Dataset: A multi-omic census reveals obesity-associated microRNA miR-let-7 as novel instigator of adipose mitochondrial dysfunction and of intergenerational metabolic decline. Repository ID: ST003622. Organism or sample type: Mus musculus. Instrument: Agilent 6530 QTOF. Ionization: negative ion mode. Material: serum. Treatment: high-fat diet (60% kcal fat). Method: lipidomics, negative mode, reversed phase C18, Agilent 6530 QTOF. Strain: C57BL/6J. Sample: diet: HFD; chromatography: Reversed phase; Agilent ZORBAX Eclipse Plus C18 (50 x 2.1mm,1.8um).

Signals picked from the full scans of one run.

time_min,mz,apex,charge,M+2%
7.72,233.032,1.5e3,-,-
7.73,669.611,1.4e3,-,-
7.73,195.088,1.3e3,-,-
7.73,181.073,1.3e3,-,-
7.74,101.007,2.1e3,-,-
7.74,305.163,1.5e3,-,-
7.74,403.006,1.4e3,-,-
7.74,202.036,1.3e3,-,-
7.76,159.079,1.6e3,-,-
7.76,822.645,1.5e3,1,-
7.76,269.248,1.3e3,-,-
7.76,744.632,1.8e3,-,-
7.76,241.219,1.4e3,-,-
7.77,806.607,1.8e3,-,-
7.77,796.635,1.5e3,1,-
7.77,520.910,1.2e3,-,-
7.77,792.859,1.1e3,-,-
7.78,709.652,3.3e3,-,-
7.78,388.032,2.4e3,-,-
7.78,784.625,1.8e3,1,-
7.78,745.630,1.5e3,-,-
7.79,742.652,2.5e3,-,-
7.79,321.001,1.5e3,-,-
7.79,269.093,1.3e3,-,-
7.79,325.186,1.1e3,-,-
7.80,832.625,2.0e3,1,-
7.80,772.660,1.6e3,1,-
7.80,397.228,1.3e3,-,-
7.80,415.308,1.3e3,-,-
7.80,403.011,1.2e3,-,-
7.80,367.360,1.2e3,-,-
7.80,890.628,1.2e3,1,-
7.81,1010.755,2.7e3,1,-
7.81,718.615,1.8e3,1,-
7.81,319.232,1.3e3,-,-
7.81,743.652,1.3e3,-,-
7.82,337.235,1.9e3,-,-
7.82,227.204,1.2e3,-,-
7.83,986.758,3.2e3,1,27
7.83,305.217,2.6e3,-,-
7.83,810.667,2.0e3,-,-
7.83,277.186,2.0e3,-,-
7.83,691.604,1.5e3,-,-
7.83,650.607,1.2e3,1,-
7.84,223.144,2.2e3,-,-
7.84,449.002,1.5e3,-,-
7.84,269.090,1.4e3,-,-
7.85,311.170,1.5e3,-,-
7.86,738.659,2.6e3,1,27
7.86,834.636,1.4e3,1,-
7.87,219.009,1.9e3,-,-
7.87,220.998,1.5e3,-,-
7.87,297.084,1.2e3,-,-
7.88,742.642,1.7e3,-,-
7.89,288.019,1.4e3,-,-
7.89,269.093,1.4e3,-,-
7.92,239.002,1.2e3,-,-
7.92,352.213,1.1e3,-,-
7.93,219.005,1.5e3,-,-
7.95,686.599,1.9e3,-,-
7.95,785.007,1.8e3,-,-
7.96,155.027,1.4e3,-,-
7.96,217.122,2.7e3,-,-
7.96,382.014,1.6e3,-,-
7.96,965.998,1.3e3,-,-
7.96,240.099,1.3e3,-,-
7.97,824.693,1.4e3,1,-
7.97,365.032,1.2e3,-,-
7.98,311.172,1.5e3,-,-
7.98,423.137,1.2e3,-,-
7.98,366.998,1.2e3,-,-
7.99,203.029,1.4e3,-,-
7.99,195.086,1.1e3,-,-
8.00,423.144,1.5e3,-,-
8.00,253.032,1.5e3,-,-
8.00,159.081,1.3e3,-,-
8.01,155.006,2.0e3,-,-
8.01,219.008,1.6e3,-,-
8.01,335.039,1.4e3,-,-
8.01,297.086,1.4e3,-,-
8.02,225.017,1.1e3,-,-
8.02,202.033,1.1e3,-,-
8.03,269.246,1.3e3,-,-
8.03,225.021,1.2e3,-,-
8.03,765.625,1.2e3,-,-
8.05,722.665,2.3e3,1,-
8.05,288.015,1.4e3,-,-
8.05,401.139,1.1e3,-,-
8.05,736.626,2.7e3,-,-
8.05,269.093,1.5e3,-,-
8.06,197.050,1.9e3,-,-
8.06,221.004,1.5e3,-,-
8.06,423.139,1.1e3,-,-
8.06,307.029,1.1e3,-,-
8.07,221.002,1.7e3,-,-
8.07,447.032,1.2e3,-,-
8.07,202.989,1.2e3,-,-
8.08,685.610,3.3e3,1,20
8.08,660.590,2.3e3,1,-
8.08,737.623,1.7e3,-,-
8.10,983.011,1.3e3,-,-
8.10,664.625,2.3e3,1,-
8.10,873.024,1.2e3,-,-
8.11,786.672,2.1e3,-,-
8.11,449.002,1.7e3,-,-
8.13,389.292,1.9e3,-,-
8.13,155.027,1.2e3,-,-
8.13,430.158,1.2e3,-,-
8.13,726.968,1.1e3,1,-
8.14,826.625,2.6e3,1,27
8.15,710.644,1.9e3,-,-
8.15,159.079,1.4e3,-,-
8.15,225.016,1.3e3,-,-
8.15,736.630,1.2e3,-,-
8.15,732.630,1.2e3,1,-
8.15,787.675,1.1e3,-,-
8.15,738.657,1.1e3,-,-
8.15,762.624,1.8e3,1,-
8.15,692.650,1.4e3,-,-
8.15,288.020,1.4e3,-,-
8.15,438.969,1.2e3,-,-
8.15,744.992,1.2e3,-,-
8.15,367.000,1.1e3,-,-
8.16,155.008,2.2e3,-,-
8.16,684.976,1.2e3,-,-
8.16,755.657,1.1e3,-,-
8.17,725.645,2.2e3,-,-
8.17,253.034,1.8e3,-,-
8.17,301.012,1.2e3,-,-
8.19,197.050,1.9e3,-,-
8.19,415.309,1.3e3,-,-
8.19,234.978,1.2e3,-,-
8.20,724.648,3.4e3,-,-
8.20,455.015,2.8e3,-,-
8.20,806.650,1.4e3,-,-
8.21,202.031,1.6e3,-,-
8.21,240.981,1.2e3,-,-
8.22,1014.788,3.0e3,-,-
8.22,531.002,1.7e3,-,-
8.22,202.035,1.3e3,-,-
8.22,288.014,1.2e3,-,-
8.23,309.176,2.8e3,-,-
8.24,403.119,1.2e3,-,-
8.24,423.141,1.1e3,-,-
8.25,499.171,1.4e3,-,-
8.25,311.171,1.5e3,-,-
8.26,720.647,1.2e3,-,-
8.28,990.785,2.1e3,1,-
8.28,337.231,1.6e3,-,-
8.28,301.007,1.1e3,-,-
8.30,447.032,1.5e3,-,-
8.30,482.154,1.3e3,-,-
8.30,611.317,1.2e3,-,-
8.30,1039.793,1.4e3,-,-
8.30,423.136,1.3e3,-,-
8.30,628.023,1.3e3,-,-
8.30,401.133,1.1e3,-,-
8.31,203.029,1.4e3,-,-
8.31,181.072,1.4e3,-,-
8.31,227.203,1.2e3,-,-
8.32,221.001,2.1e3,-,-
8.32,101.002,2.1e3,-,-
8.32,1015.792,1.9e3,-,-
8.32,470.034,1.8e3,-,-
8.32,159.076,1.6e3,-,-
8.32,240.979,1.2e3,-,-
8.33,1038.792,1.7e3,-,-
8.33,523.008,1.2e3,-,-
8.33,683.635,1.1e3,-,-
8.34,130.946,1.6e3,-,-
8.34,681.638,1.2e3,-,-
8.34,335.036,1.8e3,-,-
8.34,118.972,1.5e3,-,-
8.35,225.013,1.3e3,-,-
8.35,212.102,1.1e3,-,-
8.36,477.468,2.9e3,1,-
8.36,269.090,1.8e3,-,-
8.36,358.995,1.8e3,-,-
8.36,288.015,1.5e3,-,-
8.36,195.087,1.2e3,-,-
8.37,375.180,1.3e3,-,-
8.38,737.683,2.0e3,-,-
8.38,746.641,1.7e3,-,-
8.39,672.604,2.7e3,1,42
8.39,699.629,1.6e3,1,-
8.39,138.022,1.4e3,-,-
8.39,824.661,1.4e3,-,-
8.39,160.061,1.3e3,-,-
8.39,367.005,1.1e3,-,-
8.39,340.127,1.6e3,-,-
8.39,552.035,1.5e3,-,-
8.39,750.624,1.5e3,1,-
8.39,146.974,1.1e3,-,-
8.40,223.144,2.5e3,-,-
8.40,321.004,2.2e3,-,-
8.40,397.227,1.4e3,-,-
8.40,365.027,1.4e3,-,-
8.40,297.084,1.3e3,-,-
8.40,301.011,1.2e3,-,-
8.40,307.030,1.1e3,-,-
8.40,493.022,1.1e3,-,-
8.41,794.650,2.0e3,1,-
8.41,499.037,1.1e3,-,-
8.42,678.640,1.2e3,-,-
8.43,101.006,2.0e3,-,-
8.43,716.633,2.0e3,-,-
8.43,197.965,1.5e3,-,-
8.43,297.088,1.3e3,-,-
8.43,743.654,1.2e3,-,-
8.43,366.997,1.1e3,-,-
8.44,680.647,3.4e3,1,-
8.44,202.035,1.2e3,-,-
8.44,283.034,2.6e3,-,-
8.45,567.012,1.3e3,-,-
8.46,401.138,1.3e3,-,-
8.46,649.011,1.2e3,-,-
8.47,146.971,1.1e3,-,-
8.48,441.003,1.3e3,-,-
8.49,489.285,1.4e3,-,-
8.49,202.035,1.3e3,-,-
8.49,710.022,1.6e3,-,-
8.49,241.218,1.1e3,-,-
8.50,766.690,1.5e3,-,-
8.50,239.000,1.1e3,-,-
8.53,337.233,1.7e3,-,-
8.53,282.251,1.4e3,-,-
8.54,301.010,1.3e3,-,-
8.54,182.992,1.1e3,-,-
8.54,311.172,1.2e3,-,-
8.55,219.008,1.6e3,-,-
8.55,478.992,1.3e3,-,-
8.56,613.005,1.7e3,-,-
8.56,470.032,1.7e3,-,-
8.56,356.968,1.1e3,-,-
8.58,297.087,1.6e3,-,-
8.58,375.185,1.2e3,-,-
8.58,403.122,1.2e3,-,-
8.59,710.024,1.5e3,-,-
8.59,311.171,1.2e3,-,-
8.60,160.978,1.9e3,-,-
8.60,288.023,1.7e3,-,-
8.60,305.161,1.7e3,-,-
8.60,240.980,1.2e3,-,-
8.60,182.990,1.1e3,-,-
8.61,983.006,1.7e3,-,-
8.62,223.142,2.9e3,-,-
8.62,240.104,1.2e3,-,-
8.62,499.033,1.1e3,-,-
8.63,101.004,2.1e3,-,-
8.63,341.112,2.1e3,-,-
8.63,197.966,1.3e3,-,-
8.63,750.696,1.2e3,1,-
8.63,777.009,1.1e3,-,-
8.63,383.173,1.1e3,-,-
8.64,1040.807,2.3e3,1,-
8.64,680.646,1.2e3,1,-
8.65,441.002,1.4e3,-,-
8.67,1016.807,2.0e3,-,-
8.67,712.658,1.6e3,-,-
8.67,523.004,1.3e3,-,-
8.68,225.018,1.5e3,-,-
8.68,401.138,1.3e3,-,-
8.68,838.677,1.2e3,-,-
8.68,198.977,1.1e3,-,-
8.68,776.637,1.1e3,-,-
8.68,449.001,1.9e3,-,-
8.68,277.186,1.7e3,-,-
8.68,489.281,1.4e3,1,-
8.69,764.639,2.0e3,1,-
8.69,1017.810,1.6e3,-,-
8.69,687.623,1.4e3,-,-
8.69,688.622,1.4e3,-,-
8.69,781.709,1.2e3,-,-
8.69,269.246,1.1e3,-,-
8.70,723.669,2.5e3,-,-
8.70,269.092,1.9e3,-,-
8.70,1042.820,1.8e3,1,-
8.70,698.624,1.4e3,1,-
8.70,482.151,1.4e3,-,-
8.70,307.031,1.2e3,-,-
8.70,757.667,1.1e3,-,-
8.71,692.656,2.0e3,1,-
8.71,160.059,1.2e3,-,-
8.72,694.667,2.8e3,1,37
8.72,101.003,1.9e3,-,-
8.72,203.030,1.6e3,-,-
8.72,730.647,1.5e3,1,48
8.73,223.144,2.5e3,-,-
8.73,203.102,1.3e3,-,-
8.73,299.146,1.2e3,-,-
8.73,311.168,1.1e3,-,-
8.73,321.002,1.9e3,-,-
8.73,808.665,1.8e3,-,-
8.73,529.025,1.1e3,-,-
8.74,780.706,1.8e3,-,-
8.74,151.001,1.4e3,-,-
8.74,1018.821,1.3e3,-,-
8.74,423.132,1.2e3,-,-
8.74,487.306,1.1e3,-,-
8.74,181.071,1.1e3,-,-
8.74,284.269,1.1e3,-,-
8.75,335.037,1.9e3,-,-
8.75,174.004,1.8e3,-,-
8.76,301.010,1.2e3,-,-
8.77,155.007,2.4e3,-,-
8.77,531.002,1.9e3,-,-
8.77,240.099,1.2e3,-,-
8.77,159.111,1.2e3,-,-
8.78,375.182,1.2e3,-,-
8.78,605.005,1.1e3,-,-
8.78,352.215,1.3e3,-,-
8.79,337.230,1.3e3,-,-
8.80,146.975,1.2e3,-,-
8.80,234.979,1.2e3,-,-
8.81,454.120,1.6e3,-,-
8.81,203.028,1.5e3,-,-
8.81,499.039,1.2e3,-,-
8.81,146.971,1.1e3,-,-
8.82,221.002,1.8e3,-,-
8.82,340.127,1.7e3,-,-
8.82,579.396,1.3e3,-,-
8.82,239.001,1.2e3,-,-
8.82,430.158,1.2e3,-,-
8.82,198.979,1.2e3,-,-
8.83,171.097,1.2e3,-,-
8.83,341.113,2.1e3,-,-
8.84,440.998,1.6e3,-,-
8.84,1037.006,1.1e3,-,-
8.85,195.083,1.1e3,-,-
8.86,219.008,1.8e3,-,-
8.87,311.174,1.4e3,-,-
8.87,353.205,1.7e3,-,-
8.87,489.284,1.4e3,-,-
8.87,423.140,1.4e3,-,-
8.88,155.030,1.5e3,-,-
8.88,363.253,1.1e3,-,-
8.89,367.000,1.4e3,-,-
8.89,397.228,1.3e3,-,-
8.89,499.030,1.1e3,-,-
8.90,447.031,1.6e3,-,-
8.90,240.102,1.3e3,-,-
8.91,155.003,2.4e3,-,-
8.91,288.020,1.5e3,-,-
8.91,297.085,1.4e3,-,-
8.91,277.188,1.3e3,-,-
8.91,160.062,1.2e3,-,-
8.92,311.169,1.5e3,-,-
8.92,307.031,1.3e3,-,-
8.92,602.976,1.2e3,-,-
8.92,567.010,1.4e3,-,-
8.92,708.661,1.3e3,-,-
8.92,240.979,1.2e3,-,-
8.92,783.019,1.1e3,-,-
8.93,234.978,1.2e3,-,-
8.94,253.033,1.7e3,-,-
8.94,179.059,1.6e3,-,-
8.94,499.172,1.5e3,-,-
8.94,482.158,1.2e3,-,-
8.95,282.254,1.5e3,-,-
8.95,155.027,1.5e3,-,-
8.95,182.992,1.2e3,-,-
8.95,774.675,1.1e3,-,-
8.96,269.091,2.0e3,-,-
8.96,489.290,1.8e3,-,-
8.96,415.308,1.2e3,-,-
8.96,529.025,1.1e3,-,-
8.97,374.996,3.2e3,-,-
8.97,197.968,1.3e3,-,-
8.97,852.693,1.2e3,-,-
8.97,706.668,1.2e3,1,-
8.98,768.709,1.6e3,1,-
8.99,447.034,1.9e3,-,-
8.99,203.031,1.6e3,-,-
8.99,301.009,1.4e3,-,-
8.99,403.123,1.2e3,-,-
8.99,745.001,1.2e3,-,-
9.00,833.009,1.2e3,-,-
9.01,708.677,1.6e3,-,-
9.01,239.004,1.3e3,-,-
9.02,202.034,1.1e3,-,-
9.02,826.996,1.1e3,-,-
9.02,225.021,1.7e3,-,-
9.02,146.971,1.2e3,-,-
9.03,1079.981,1.2e3,-,-
9.04,337.233,1.3e3,-,-
9.05,159.079,1.8e3,-,-
9.05,792.024,1.1e3,-,-
9.06,221.001,2.2e3,-,-
9.06,269.091,1.9e3,-,-
9.07,283.035,2.8e3,-,-
9.07,113.074,2.7e3,-,-
9.07,736.682,1.9e3,1,-
9.07,441.002,1.7e3,-,-
9.07,283.034,2.9e3,-,-
9.07,288.015,1.5e3,-,-
9.08,299.148,1.3e3,-,-
9.08,160.061,1.2e3,-,-
9.09,777.012,1.2e3,-,-
9.09,708.675,1.1e3,-,-
9.10,423.137,1.3e3,-,-
